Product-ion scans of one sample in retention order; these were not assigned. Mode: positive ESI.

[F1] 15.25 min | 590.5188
233.1836: 2.5; 241.2449: 4.0; 255.2281: 19.7; 283.2361: 14.5; 284.2834: 2.3; 323.2952: 100.0; 324.3111: 22.2; 381.3405: 2.5; 479.3348: 3.4; 560.3579: 6.3; 571.3618: 5.9; 572.4149: 9.6; 573.2722: 80.7; 574.2773: 24.1; 574.9576: 7.1; 582.7413: 2.6; 588.4415: 5.1

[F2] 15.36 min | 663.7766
495.2864: 21.5; 496.2627: 14.7; 497.2721: 4.4; 551.3049: 74.2; 552.2683: 32.0; 553.2563: 6.1; 607.3417: 100.0; 608.2737: 26.2

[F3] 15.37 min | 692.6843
280.1077: 6.5; 375.3510: 17.9; 376.2560: 4.5; 377.1865: 2.8; 510.2856: 3.0; 528.3173: 2.9; 529.3043: 3.1; 542.3362: 3.8; 544.3700: 4.6; 556.3663: 17.5; 557.2860: 4.2; 574.3405: 6.9; 600.5115: 2.1; 606.3721: 2.2; 608.3959: 6.2; 626.4164: 9.7; 627.3782: 5.6; 642.3599: 2.5; 643.3591: 100.0; 644.3656: 47.1; 645.3658: 5.4; 674.6566: 3.8

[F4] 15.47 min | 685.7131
255.0264: 21.4; 344.1469: 22.6; 356.9291: 13.8; 385.1780: 20.3; 429.0469: 80.0; 430.3640: 84.9; 431.8990: 21.4; 448.3032: 31.4; 455.3964: 23.8; 543.4285: 14.8; 558.0856: 20.5; 573.4297: 21.9; 579.3207: 24.5; 587.3970: 18.4; 599.2720: 22.8; 602.2717: 16.7; 617.4287: 15.5; 651.3978: 21.7; 667.4583: 27.1; 668.3347: 100.0; 669.4833: 19.8; 676.8371: 29.7

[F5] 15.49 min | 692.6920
281.2410: 3.5; 297.9798: 2.8; 375.2531: 15.2; 376.3029: 7.2; 396.1822: 3.4; 502.2605: 2.4; 526.3422: 4.4; 528.3989: 5.1; 544.3052: 5.5; 556.3373: 15.1; 571.5245: 2.6; 574.2393: 5.1; 609.4880: 4.8; 626.4124: 13.1; 627.3208: 8.9; 643.3544: 100.0; 644.3587: 62.6; 644.9449: 2.5; 645.3588: 6.1; 652.8350: 2.4; 656.4283: 2.5; 674.4329: 2.6

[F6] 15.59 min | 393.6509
185.0761: 5.4; 195.1003: 8.0; 199.1665: 10.7; 211.1187: 9.4; 213.1291: 6.9; 215.2150: 3.1; 241.1470: 3.4; 249.1916: 3.4; 251.1532: 4.5; 254.1219: 3.9; 265.1600: 3.6; 267.1433: 24.3; 268.1509: 100.0; 269.1714: 39.7; 270.1865: 3.6; 283.2664: 3.7; 291.1295: 4.8; 309.1849: 6.8; 335.2438: 18.6; 375.2946: 14.5; 376.3782: 4.3; 377.2344: 53.9

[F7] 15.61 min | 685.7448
233.0868: 21.6; 308.0529: 14.8; 309.3215: 17.1; 365.2096: 14.9; 389.2415: 15.5; 428.4317: 23.5; 429.0310: 81.5; 430.0465: 68.7; 445.0330: 21.8; 483.2027: 26.1; 515.1984: 32.1; 515.5518: 33.6; 531.6783: 19.3; 568.5180: 23.7; 573.3976: 25.0; 615.4789: 21.9; 616.4983: 67.5; 649.3659: 18.1; 666.4893: 42.2; 666.9465: 19.8; 668.3441: 100.0; 669.3784: 15.7

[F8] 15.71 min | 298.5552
118.9593: 4.4; 120.1157: 6.0; 151.0220: 7.4; 153.0432: 6.4; 154.0534: 5.7; 159.1782: 8.4; 161.2088: 3.7; 175.0764: 10.1; 180.0162: 58.6; 181.0689: 8.4; 182.0569: 3.8; 195.2384: 6.0; 252.1472: 3.2; 254.1158: 4.3; 262.1469: 3.4; 262.9922: 11.0; 278.8829: 4.7; 279.1883: 17.3; 280.0705: 100.0; 281.0246: 12.0; 282.1779: 4.6; 296.2723: 5.5

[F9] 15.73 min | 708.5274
323.3445: 21.3; 324.3157: 3.3; 363.3000: 2.3; 381.3105: 2.8; 551.2416: 4.6; 552.2661: 5.0; 587.4149: 2.6; 607.3304: 42.8; 608.3218: 19.5; 639.4105: 2.2; 641.4895: 15.1; 663.4374: 100.0; 664.3713: 35.0; 688.7948: 6.1; 689.2939: 14.0; 690.2870: 5.1

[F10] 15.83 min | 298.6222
105.1159: 3.8; 107.0218: 9.3; 123.0215: 13.4; 148.1340: 5.3; 151.1155: 3.6; 159.0841: 11.3; 162.9592: 3.8; 180.0392: 79.0; 180.9812: 12.8; 182.0680: 5.2; 205.0533: 3.3; 211.0532: 8.3; 212.1468: 5.1; 213.1149: 5.9; 228.7719: 8.2; 235.2402: 7.0; 238.3029: 4.0; 253.0839: 8.8; 263.1464: 3.2; 278.9199: 5.4; 280.0541: 100.0; 281.1375: 4.2

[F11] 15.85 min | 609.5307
268.9279: 21.2; 284.9384: 12.3; 313.3527: 2.7; 326.2547: 2.9; 355.0209: 100.0; 356.0057: 22.6; 394.0817: 2.5; 411.0383: 3.2; 495.2405: 2.8; 496.2293: 6.2; 499.1734: 3.0; 549.3927: 97.7; 550.4009: 35.6; 551.3403: 15.6; 552.2284: 7.3; 565.2657: 3.0; 575.3138: 3.5; 589.4027: 2.4; 590.4368: 3.8; 591.2801: 14.2; 592.2397: 4.6; 593.3972: 6.3

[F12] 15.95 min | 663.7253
495.2390: 26.4; 496.2425: 15.5; 497.2267: 4.6; 543.3834: 3.2; 551.2938: 76.7; 552.2716: 28.9; 553.2997: 3.7; 607.3308: 100.0; 608.2970: 24.8; 609.2465: 2.2

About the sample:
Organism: Fungi
Mass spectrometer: amaZon X
Preparation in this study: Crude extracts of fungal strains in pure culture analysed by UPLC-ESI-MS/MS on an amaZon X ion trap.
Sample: method: UPLC-ESI-MS/MS, amaZon X; setting: root endosphere isolate; material: crude extract of pure fungal culture
Study: Metabolomics-based chemotaxonomy of root endophytic fungi - UPLC-ESI-MS/MS dataset
Keywords: Endophytes, Fungi
